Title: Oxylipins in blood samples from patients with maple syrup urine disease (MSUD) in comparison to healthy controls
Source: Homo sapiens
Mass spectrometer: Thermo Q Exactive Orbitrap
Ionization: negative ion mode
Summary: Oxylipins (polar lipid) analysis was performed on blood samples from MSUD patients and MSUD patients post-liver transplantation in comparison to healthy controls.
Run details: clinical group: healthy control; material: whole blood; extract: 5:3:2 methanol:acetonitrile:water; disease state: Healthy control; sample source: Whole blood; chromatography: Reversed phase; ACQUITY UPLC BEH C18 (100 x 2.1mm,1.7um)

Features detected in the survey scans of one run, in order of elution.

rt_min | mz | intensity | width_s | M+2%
1.01 | 518.182 | 1.1e5 | 3 | -
1.01 | 380.112 | 9.6e4 | 2 | -
1.01 | 372.143 | 9.6e4 | 2 | -
1.01 | 391.008 | 9.4e4 | 7 | -
1.01 | 384.143 | 1.7e5 | 2 | -
1.01 | 155.034 | 9.3e4 | 4 | -
1.02 | 250.033 | 4.3e5 | 5 | -
1.02 | 240.004 | 2.5e5 | 5 | -
1.02 | 442.185 | 1.8e5 | 3 | -
1.02 | 204.027 | 1.4e5 | 5 | -
1.02 | 266.007 | 1.2e5 | 5 | -
1.02 | 128.070 | 1.0e5 | 2 | -
1.02 | 234.125 | 9.6e4 | 4 | -
1.02 | 157.061 | 2.9e5 | 58 | -
1.02 | 175.072 | 2.9e5 | 19 | -
1.02 | 312.004 | 1.4e5 | 3 | -
1.02 | 218.022 | 1.3e5 | 6 | -
1.02 | 242.104 | 1.3e5 | 7 | -
1.02 | 439.130 | 1.3e5 | 2 | -
1.02 | 422.159 | 1.3e5 | 2 | -
1.02 | 302.005 | 1.0e5 | 2 | -
1.02 | 226.072 | 1.0e5 | 4 | -
1.02 | 242.001 | 9.8e4 | 3 | -
1.02 | 139.086 | 9.8e4 | 2 | -
1.02 | 210.124 | 9.6e4 | 5 | -
1.03 | 152.071 | 2.4e5 | 9 | -
1.03 | 156.066 | 2.1e5 | 59 | -
1.03 | 271.166 | 1.7e5 | 2 | -
1.03 | 111.044 | 1.4e5 | 7 | -
1.03 | 206.043 | 1.4e5 | 4 | -
1.03 | 346.080 | 1.3e5 | 2 | -
1.03 | 289.130 | 1.1e5 | 17 | -
1.03 | 148.043 | 1.0e5 | 3 | -
1.03 | 219.125 | 1.0e5 | 18 | -
1.03 | 272.015 | 9.3e4 | 2 | -
1.03 | 240.051 | 6.0e5 | 3 | -
1.03 | 516.166 | 5.6e5 | 4 | -
1.03 | 396.037 | 4.4e5 | 3 | -
1.03 | 492.203 | 3.3e5 | 3 | -
1.03 | 448.176 | 2.9e5 | 6 | -
